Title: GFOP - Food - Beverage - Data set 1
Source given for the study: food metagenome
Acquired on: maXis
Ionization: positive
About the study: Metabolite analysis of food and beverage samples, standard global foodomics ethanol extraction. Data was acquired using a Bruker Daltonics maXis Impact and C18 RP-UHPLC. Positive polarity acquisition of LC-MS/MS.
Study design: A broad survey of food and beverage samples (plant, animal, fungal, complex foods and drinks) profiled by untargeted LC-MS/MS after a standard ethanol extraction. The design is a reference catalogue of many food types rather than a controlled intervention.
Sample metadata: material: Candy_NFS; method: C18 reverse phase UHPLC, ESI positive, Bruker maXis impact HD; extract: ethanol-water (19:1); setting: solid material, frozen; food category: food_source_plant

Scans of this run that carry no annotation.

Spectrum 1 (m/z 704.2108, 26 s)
[127.0381:4]
[145.0469:7]
[163.0589:9]
[185.0385:6]
[200.0437:5]
[203.0510:7]
[272.0648:5]
[281.0696:17]
[362.0976:11]
[365.1040:100]
[366.1107:9]

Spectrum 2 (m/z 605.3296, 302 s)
[309.2010:15]
[310.2045:3]
[319.1095:5]
[325.1653:3]
[325.1984:6]
[327.2015:3]
[603.3107:4]
[605.3304:100]

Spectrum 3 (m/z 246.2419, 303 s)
[88.0744:6]
[106.0848:7]
[124.0834:4]
[184.2057:5]
[202.2139:6]
[228.2307:14]
[246.2423:100]

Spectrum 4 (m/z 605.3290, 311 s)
[251.1998:4]
[301.1032:20]
[302.1094:3]
[325.1972:3]
[327.2134:100]
[328.2166:19]
[329.1915:3]
[329.2187:3]
[343.1775:19]
[344.1839:3]
[361.1853:3]
[603.3159:2]
[605.3300:75]

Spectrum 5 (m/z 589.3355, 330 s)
[251.2012:5]
[285.1095:9]
[325.1994:17]
[326.2037:5]
[327.2136:73]
[328.2155:22]
[329.1901:4]
[343.1753:6]
[586.3345:12]
[587.3210:28]
[589.3344:100]

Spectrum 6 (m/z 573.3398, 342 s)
[287.1243:21]
[288.1311:4]
[309.2020:20]
[310.2085:7]
[325.1884:2]
[343.1758:2]
[573.3405:100]

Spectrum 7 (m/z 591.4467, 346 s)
[249.1837:7]
[251.2003:28]
[252.2037:11]
[301.1038:20]
[302.1069:16]
[309.2048:19]
[310.2082:16]
[311.2207:19]
[327.2141:100]
[328.2194:21]
[329.1931:7]
[343.1678:6]
[588.3231:67]
[589.3321:92]

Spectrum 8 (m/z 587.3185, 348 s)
[109.0998:6]
[149.0573:7]
[215.1783:11]
[233.1909:21]
[251.1995:81]
[252.2029:8]
[269.2106:26]
[301.1028:15]
[309.2033:35]
[310.2045:9]
[327.2127:100]
[328.2177:15]
[343.1784:14]
[587.3182:91]

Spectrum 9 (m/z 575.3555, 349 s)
[271.1267:2]
[287.1229:2]
[327.2127:100]
[328.2159:19]
[329.2255:2]
[343.1786:6]
[344.1824:2]
[573.3372:4]
[575.3546:74]

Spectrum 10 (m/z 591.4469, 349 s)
[95.0829:10]
[109.0983:10]
[135.1166:9]
[215.1788:12]
[233.1895:23]
[251.1989:100]
[252.2024:17]
[269.2098:33]
[270.2164:8]
[327.2149:59]
[328.2176:9]
[343.1805:8]
[588.3251:11]
[589.3345:80]

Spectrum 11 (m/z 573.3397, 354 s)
[251.1978:1]
[269.2076:1]
[285.1086:1]
[287.1251:25]
[288.1250:4]
[291.1970:2]
[309.2024:34]
[310.2066:6]
[311.2064:1]
[325.1663:2]
[343.1784:5]
[344.1814:1]
[571.3244:7]
[573.3396:100]

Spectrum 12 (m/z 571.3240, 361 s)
[215.1034:3]
[285.1071:10]
[286.1138:2]
[287.1222:3]
[307.1924:4]
[309.2027:36]
[310.2077:5]
[311.2182:5]
[325.1978:17]
[326.2007:3]
[327.2111:4]
[547.3250:3]
[569.3107:4]
[571.3229:100]

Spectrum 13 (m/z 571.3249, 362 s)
[233.1159:4]
[233.1917:4]
[251.2001:13]
[261.1125:4]
[269.2100:3]
[285.1081:20]
[307.1859:3]
[309.2025:36]
[310.2049:4]
[325.1977:17]
[327.2121:7]
[547.3268:4]
[569.3135:4]
[571.3239:100]

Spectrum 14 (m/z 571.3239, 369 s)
[229.1181:1]
[251.1957:2]
[252.2015:2]
[285.1093:20]
[286.1136:3]
[291.1915:2]
[309.2028:48]
[310.2064:8]
[311.2158:3]
[327.2137:9]
[343.1801:5]
[568.3312:1]
[569.3242:2]
[571.3244:100]

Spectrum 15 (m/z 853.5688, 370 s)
[217.1225:9]
[227.1064:3]
[233.1894:5]
[245.1140:5]
[251.2000:21]
[252.2033:5]
[269.2119:11]
[531.3322:100]
[532.3344:30]
[533.3380:6]
[571.3260:7]
[572.3289:4]
[835.5604:12]
[836.5600:7]

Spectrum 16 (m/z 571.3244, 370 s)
[227.1092:1]
[251.1970:2]
[252.2000:1]
[285.1074:16]
[286.1123:3]
[291.1946:2]
[309.2035:40]
[310.2060:8]
[311.2109:1]
[325.1672:1]
[343.1786:3]
[568.3203:1]
[569.3092:3]
[571.3243:100]

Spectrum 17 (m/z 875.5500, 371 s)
[251.1998:6]
[252.2040:3]
[269.2101:5]
[285.1113:3]
[309.2006:9]
[327.2157:4]
[565.2927:6]
[571.3256:53]
[572.3292:17]
[573.3322:5]
[583.3055:4]
[589.3365:5]
[873.5338:4]
[875.5511:100]

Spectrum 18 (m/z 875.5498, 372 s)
[251.2004:6]
[269.2075:5]
[285.1065:4]
[309.2011:10]
[327.2141:7]
[565.2928:8]
[571.3242:56]
[572.3255:17]
[573.3317:4]
[583.3012:3]
[589.3340:3]
[872.5388:3]
[873.5350:5]
[875.5514:100]

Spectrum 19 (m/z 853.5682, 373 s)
[217.1213:6]
[227.1045:5]
[233.1875:7]
[251.1992:50]
[252.2031:8]
[269.2101:32]
[270.2140:8]
[287.2195:7]
[531.3315:100]
[532.3352:40]
[533.3332:7]
[571.3282:7]
[835.5582:19]
[836.5609:9]

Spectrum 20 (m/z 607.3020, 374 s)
[251.2014:9]
[285.1072:28]
[286.1111:7]
[309.2023:100]
[310.2083:15]
[325.1666:6]
[343.1750:6]
[568.3235:7]
[569.3108:10]
[571.3201:46]
[572.3268:21]
[573.3267:4]
[605.2822:6]
[607.2998:32]

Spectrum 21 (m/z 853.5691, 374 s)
[215.1808:8]
[227.1044:14]
[233.1896:16]
[245.1179:9]
[251.1994:100]
[252.2029:17]
[269.2103:89]
[270.2155:10]
[287.2214:19]
[305.2318:9]
[309.2047:10]
[531.3301:45]
[532.3333:14]
[571.3223:21]

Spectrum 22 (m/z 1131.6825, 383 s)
[233.1886:12]
[251.1997:88]
[269.2100:100]
[270.2139:17]
[287.2209:39]
[305.2309:13]
[531.3323:95]
[532.3356:31]
[547.3259:54]
[548.3275:14]
[809.4465:56]
[810.4553:30]
[1113.6693:22]
[1114.6798:12]

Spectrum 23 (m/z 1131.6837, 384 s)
[251.1996:65]
[252.2031:12]
[261.1136:10]
[267.1949:8]
[269.2106:100]
[270.2139:19]
[287.2209:43]
[305.2316:16]
[531.3314:36]
[532.3341:12]
[547.3258:19]
[809.4452:18]
[810.4517:12]
[1113.6738:8]

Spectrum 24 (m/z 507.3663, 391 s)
[109.1005:7]
[131.0829:21]
[135.0402:11]
[149.0584:42]
[161.0598:26]
[175.0739:100]
[176.0778:15]
[189.0890:10]
[189.1629:10]
[207.1723:10]
[225.1841:21]
[231.1372:20]
[243.1961:20]
[265.1766:26]

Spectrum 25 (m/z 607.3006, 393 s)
[233.1890:6]
[245.1177:13]
[251.1997:16]
[281.0864:5]
[283.0834:7]
[291.1909:6]
[309.2032:100]
[310.2049:21]
[343.1741:17]
[571.3254:92]
[572.3278:35]
[573.3343:9]
[605.2884:15]
[607.2990:45]

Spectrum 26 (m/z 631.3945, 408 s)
[251.1988:4]
[269.2069:3]
[287.1330:3]
[307.1877:3]
[325.1649:4]
[343.1818:5]
[577.4161:3]
[593.4029:5]
[595.4174:100]
[596.4192:35]
[597.4325:4]
[629.3755:6]
[631.3955:28]

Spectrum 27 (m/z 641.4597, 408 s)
[215.1043:4]
[252.2084:5]
[309.2025:4]
[343.1770:6]
[603.2698:4]
[605.2855:5]
[639.4368:11]
[641.4606:100]

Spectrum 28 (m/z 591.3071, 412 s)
[109.1016:8]
[229.1229:7]
[233.1918:6]
[251.1986:24]
[252.2034:6]
[269.2086:6]
[307.1864:9]
[309.2027:71]
[310.2060:12]
[325.1690:12]
[343.1810:21]
[555.3293:100]
[556.3305:36]
[591.3086:44]

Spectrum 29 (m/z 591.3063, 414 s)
[187.0767:4]
[229.1242:3]
[251.1980:8]
[269.2101:3]
[291.1902:6]
[307.1898:4]
[309.2025:69]
[310.2068:10]
[343.1782:11]
[552.3297:6]
[555.3283:100]
[556.3320:41]
[557.3350:9]
[591.3059:42]

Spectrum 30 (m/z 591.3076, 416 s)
[229.1224:3]
[251.1987:5]
[309.2022:73]
[310.2057:11]
[343.1774:6]
[555.3286:100]
[556.3311:33]
[557.3373:7]
[591.3066:29]

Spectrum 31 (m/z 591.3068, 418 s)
[233.1877:9]
[251.2018:26]
[252.2040:8]
[269.2133:8]
[291.1913:14]
[309.2039:69]
[310.2086:10]
[317.2071:9]
[343.1765:22]
[555.3272:100]
[556.3345:49]
[557.3309:11]
[558.3444:8]
[591.3034:28]

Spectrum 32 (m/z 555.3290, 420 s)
[95.0855:2]
[217.1201:2]
[251.1994:3]
[269.2132:3]
[309.2021:59]
[310.1748:2]
[310.2050:9]
[311.1884:2]
[327.2147:2]
[329.1936:2]
[553.3978:3]
[555.3299:100]

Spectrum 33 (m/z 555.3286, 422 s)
[149.0580:8]
[215.1063:7]
[237.2236:9]
[251.2021:17]
[269.2107:7]
[287.1568:6]
[309.2036:40]
[310.2101:5]
[311.1917:8]
[327.2148:35]
[329.1993:6]
[552.3903:6]
[553.4138:10]
[555.3282:100]

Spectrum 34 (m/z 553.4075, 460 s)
[229.1196:4]
[251.2016:4]
[293.2058:5]
[327.2192:4]
[343.1810:4]
[551.3566:24]
[553.4080:100]

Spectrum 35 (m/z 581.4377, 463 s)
[129.0692:2]
[251.1991:2]
[295.2294:3]
[309.2017:14]
[310.2091:3]
[343.1761:3]
[579.4205:5]
[581.4376:100]

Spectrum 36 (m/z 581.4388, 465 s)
[295.2244:3]
[309.2018:13]
[310.2102:2]
[325.1666:2]
[343.1802:2]
[579.4246:5]
[581.4387:100]

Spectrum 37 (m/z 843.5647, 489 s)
[109.1023:3]
[243.1937:2]
[251.1984:7]
[309.1996:4]
[531.3291:2]
[581.4400:53]
[582.4446:14]
[583.4459:5]
[841.5479:5]
[843.5590:100]

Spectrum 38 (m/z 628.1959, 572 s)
[167.0543:12]
[223.0623:58]
[224.0613:14]
[225.0425:34]
[281.0494:13]
[285.0099:41]
[286.0071:14]
[299.0612:71]
[300.0613:17]
[355.0681:100]
[356.0688:40]
[357.0690:20]
[359.0273:27]
[371.1016:18]

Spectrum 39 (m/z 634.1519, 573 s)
[224.0684:7]
[225.0603:9]
[285.0044:8]
[301.0590:7]
[302.0630:6]
[355.0648:6]
[357.0717:18]
[358.0629:11]
[360.0351:6]
[373.0997:6]
[431.0881:7]
[634.1516:100]

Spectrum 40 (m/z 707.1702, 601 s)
[223.0653:4]
[225.0634:3]
[285.0108:4]
[299.0580:4]
[301.0571:4]
[355.0701:7]
[356.0684:7]
[357.0697:11]
[358.0700:3]
[359.0263:3]
[361.0226:5]
[373.1018:5]
[431.0852:3]
[707.1697:100]

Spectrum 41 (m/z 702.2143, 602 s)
[223.0626:43]
[225.0467:17]
[281.0500:12]
[285.0074:22]
[299.0606:58]
[300.0610:11]
[341.0181:11]
[355.0686:100]
[356.0706:38]
[357.0688:23]
[359.0274:44]
[360.0287:17]
[371.1012:30]
[429.0889:24]

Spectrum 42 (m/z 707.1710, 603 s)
[223.0627:11]
[225.0547:4]
[285.0093:7]
[299.0644:8]
[301.0617:6]
[355.0718:7]
[356.0682:9]
[357.0706:11]
[358.0672:6]
[359.0250:4]
[360.0257:6]
[361.0218:7]
[373.1020:7]
[707.1702:100]

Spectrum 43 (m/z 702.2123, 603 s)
[223.0620:50]
[225.0456:16]
[285.0083:21]
[299.0627:35]
[300.0616:14]
[355.0682:100]
[356.0714:30]
[357.0728:13]
[359.0287:28]
[360.0291:12]
[371.0995:24]
[429.0875:17]
[430.0895:15]
[603.5358:12]

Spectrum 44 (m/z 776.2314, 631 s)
[223.0624:46]
[281.0506:18]
[285.0062:28]
[297.0830:14]
[299.0620:48]
[300.0643:15]
[341.0195:12]
[355.0703:100]
[356.0705:45]
[357.0695:17]
[359.0277:53]
[360.0254:15]
[371.1014:48]
[429.0878:18]

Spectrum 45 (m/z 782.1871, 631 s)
[146.9778:2]
[184.0723:100]
[287.0065:2]
[299.0598:3]
[301.0564:2]
[355.0688:3]
[356.0710:2]
[357.0695:3]
[723.4951:4]
[782.1891:18]

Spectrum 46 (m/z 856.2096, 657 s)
[224.0662:9]
[285.0064:9]
[299.0612:17]
[301.0571:9]
[355.0688:35]
[356.0695:20]
[357.0683:40]
[358.0656:13]
[360.0282:13]
[361.0262:10]
[373.0996:13]
[374.0979:9]
[853.7371:12]
[856.2082:100]

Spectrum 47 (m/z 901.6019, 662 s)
[87.0434:4]
[341.1913:3]
[475.2840:3]
[533.3266:6]
[575.5055:6]
[879.0902:3]
[901.6011:100]

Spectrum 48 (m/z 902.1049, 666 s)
[417.2506:6]
[575.4962:11]
[576.5009:6]
[902.0974:100]

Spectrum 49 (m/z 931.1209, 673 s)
[417.2451:3]
[577.5301:3]
[591.3778:4]
[601.5240:6]
[707.4472:3]
[928.6113:3]
[929.1345:3]
[931.1193:100]

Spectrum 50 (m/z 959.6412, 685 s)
[765.5002:4]
[957.6665:4]
[959.6381:100]

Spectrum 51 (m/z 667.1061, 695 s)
[423.2647:5]
[667.1033:100]

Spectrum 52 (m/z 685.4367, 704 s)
[670.7779:2]
[683.4250:2]
[685.4367:100]

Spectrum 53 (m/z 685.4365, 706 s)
[683.4355:1]
[685.4371:100]

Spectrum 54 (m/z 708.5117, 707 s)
[439.1995:10]
[495.2671:74]
[496.2667:25]
[551.3287:90]
[552.3325:27]
[607.3907:100]
[608.3940:36]
[609.3995:7]
[663.4545:76]
[664.4593:46]
[665.4656:8]
[705.4606:12]
[706.1341:5]
[708.5053:6]

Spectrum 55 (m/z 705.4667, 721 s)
[452.2873:6]
[664.4567:5]
[690.1231:6]
[690.4567:11]
[690.8042:10]
[702.4354:5]
[705.4603:100]

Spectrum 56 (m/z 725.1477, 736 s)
[452.2849:6]
[510.3344:5]
[685.4362:62]
[686.4417:23]
[687.4404:7]
[709.4885:11]
[725.1471:100]
